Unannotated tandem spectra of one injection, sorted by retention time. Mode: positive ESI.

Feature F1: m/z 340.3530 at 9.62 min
above 50% of base peak: m/z 340.3530
10-50%: m/z 88.0753

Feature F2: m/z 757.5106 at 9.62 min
above 50% of base peak: m/z 757.5089
below 10%: m/z 587.4988, 117.0891

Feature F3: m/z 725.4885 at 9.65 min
above 50% of base peak: m/z 87.0441
10-50%: m/z 704.9660, 704.4658, 203.1217, 725.4896, 609.4719, 722.4708, 200.1185, 261.1624, 542.4823, 145.0832, 319.2082, 666.4808, 705.4651, 587.4885, 722.5248

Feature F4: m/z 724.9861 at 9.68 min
above 50% of base peak: m/z 87.0434, 704.4661
10-50%: m/z 666.4675, 704.9634, 327.2269, 145.0830, 204.1286, 261.1631, 359.1941, 587.4927, 231.1529

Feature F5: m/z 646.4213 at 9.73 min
above 50% of base peak: m/z 646.4204
10-50%: m/z 327.2244, 609.4771
below 10%: m/z 328.2301, 157.1215, 623.9279

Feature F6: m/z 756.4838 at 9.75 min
above 50% of base peak: m/z 756.4866
10-50%: m/z 87.0433
below 10%: m/z 203.1236, 200.1175, 733.4852, 147.9988, 258.1599, 733.9843, 587.4863, 81.0321, 707.4430

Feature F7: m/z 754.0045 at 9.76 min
above 50% of base peak: m/z 87.0437
10-50%: m/z 200.1173, 203.1221, 733.9839, 733.4797, 319.2079, 81.0318

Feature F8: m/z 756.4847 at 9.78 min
above 50% of base peak: m/z 756.4838
10-50%: m/z 87.0425
below 10%: m/z 203.1238, 733.9799, 733.4842, 754.5098, 707.4416, 734.4752, 147.9999, 200.1230, 261.1671

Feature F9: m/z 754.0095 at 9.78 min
above 50% of base peak: m/z 87.0434
10-50%: m/z 733.9796, 733.4893, 117.0889, 200.1192, 475.2736, 157.1205, 587.4842

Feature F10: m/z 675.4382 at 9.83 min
above 50% of base peak: m/z 675.4338
10-50%: m/z 327.2222, 652.4379, 609.4770
below 10%: m/z 653.4420, 157.1219, 610.4792

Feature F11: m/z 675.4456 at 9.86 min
above 50% of base peak: m/z 675.4384
10-50%: m/z 327.2238, 609.4738
below 10%: m/z 157.1192, 610.4846, 673.4799

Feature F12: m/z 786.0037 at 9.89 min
above 50% of base peak: m/z 786.0082
10-50%: m/z 87.0431
below 10%: m/z 203.1256, 783.1739, 783.5302, 782.4860, 783.4929, 763.5046, 784.1736, 417.2360, 783.0397, 783.8676, 200.1167, 261.1636, 81.0295, 782.1747, 762.5007, 229.1362

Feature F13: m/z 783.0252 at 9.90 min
above 50% of base peak: m/z 87.0447, 781.1780, 357.0618, 356.0637, 203.1242
10-50%: m/z 358.0660, 200.1215, 223.0617, 355.0711, 301.0524, 762.5110, 261.1644, 359.0623, 225.0391, 779.5112, 343.0091, 780.5207, 117.0914, 373.0894, 361.0163, 783.0314, 359.0158

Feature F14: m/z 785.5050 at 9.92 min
above 50% of base peak: m/z 785.5066
10-50%: m/z 87.0441
below 10%: m/z 203.1245, 762.5120, 783.8569, 782.4904, 229.1396, 782.8477, 763.0126, 782.1788, 763.5041, 783.1772, 783.5192, 261.1660, 88.0491, 422.1597

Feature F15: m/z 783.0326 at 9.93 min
above 50% of base peak: m/z 87.0439, 781.1730
10-50%: m/z 358.0683, 203.1259, 117.0900, 357.0673, 763.0006, 301.0560, 200.1211, 763.5035, 204.1303, 287.0008, 725.1434, 302.0517, 373.0933, 342.0194

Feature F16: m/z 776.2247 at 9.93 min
above 50% of base peak: m/z 355.0659
10-50%: m/z 223.0603, 299.0576, 371.0980, 356.0667, 429.0837, 359.0245, 281.0490, 357.0639, 285.0058, 445.1130, 73.0475, 224.0603, 341.0134, 87.0443, 300.0568, 266.9922, 372.1007, 360.0268
below 10%: m/z 430.0824, 225.0382, 415.0300

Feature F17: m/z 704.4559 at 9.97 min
above 50% of base peak: m/z 704.4613
10-50%: m/z 184.0706
below 10%: m/z 157.1190, 702.4671, 681.4504, 701.4587

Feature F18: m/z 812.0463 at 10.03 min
above 50% of base peak: m/z 87.0432, 203.1264
10-50%: m/z 261.1652, 200.1197, 117.0902

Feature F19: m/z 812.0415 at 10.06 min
above 50% of base peak: m/z 87.0424, 203.1243
10-50%: m/z 812.0400, 341.1941, 175.1294, 117.0892, 261.1672, 792.0302

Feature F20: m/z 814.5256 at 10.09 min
above 50% of base peak: m/z 814.5239
10-50%: m/z 87.0450
below 10%: m/z 203.1231, 200.1185, 650.4107

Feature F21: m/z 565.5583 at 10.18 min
above 50% of base peak: m/z 282.2758, 310.3062
10-50%: m/z 327.3314, 299.3025, 158.9610, 226.9480, 90.9764, 281.2899, 311.3025, 283.2808, 309.3210, 563.3700, 328.3311
below 10%: m/z 300.3050, 565.5601, 562.3220

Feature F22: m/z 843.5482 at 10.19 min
above 50% of base peak: m/z 843.5470
10-50%: m/z 87.0434
below 10%: m/z 341.1872, 203.1234, 145.0834, 841.5569, 233.1725, 200.1176, 841.9025, 840.4471, 447.2948

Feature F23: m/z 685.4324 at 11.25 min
above 50% of base peak: m/z 685.4321
below 10%: m/z 226.9482, 158.9648, 243.9405, 666.7600, 553.3343

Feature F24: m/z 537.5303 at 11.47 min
above 50% of base peak: m/z 282.2775
10-50%: m/z 299.3029, 283.2803, 281.2929
below 10%: m/z 300.3042, 162.9989, 129.9866, 537.5327, 310.3114, 158.9660, 301.3074

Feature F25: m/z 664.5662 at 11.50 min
above 50% of base peak: m/z 664.5625
10-50%: m/z 600.5663, 226.9500, 158.9629, 601.5739
below 10%: m/z 662.4396, 661.4495, 90.9775

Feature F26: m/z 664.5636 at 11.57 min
above 50% of base peak: m/z 664.5636
10-50%: m/z 600.5626
below 10%: m/z 226.9511, 661.4409, 601.5570, 158.9643

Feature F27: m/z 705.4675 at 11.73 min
above 50% of base peak: m/z 705.4609, 226.9509
10-50%: m/z 158.9623, 87.0436
below 10%: m/z 686.8089, 362.9212, 298.9684, 687.1405, 294.9361, 90.9777, 687.4648, 81.0326

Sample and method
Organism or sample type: Mus musculus
Acquired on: maXis
Preparation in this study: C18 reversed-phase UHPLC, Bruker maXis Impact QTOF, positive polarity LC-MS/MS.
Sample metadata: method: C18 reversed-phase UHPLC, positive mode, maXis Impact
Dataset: SEED - Role of type I and type II natural killer T (NKT) cells in NASH (Non-alcoholic steatohepatitis)
Tags: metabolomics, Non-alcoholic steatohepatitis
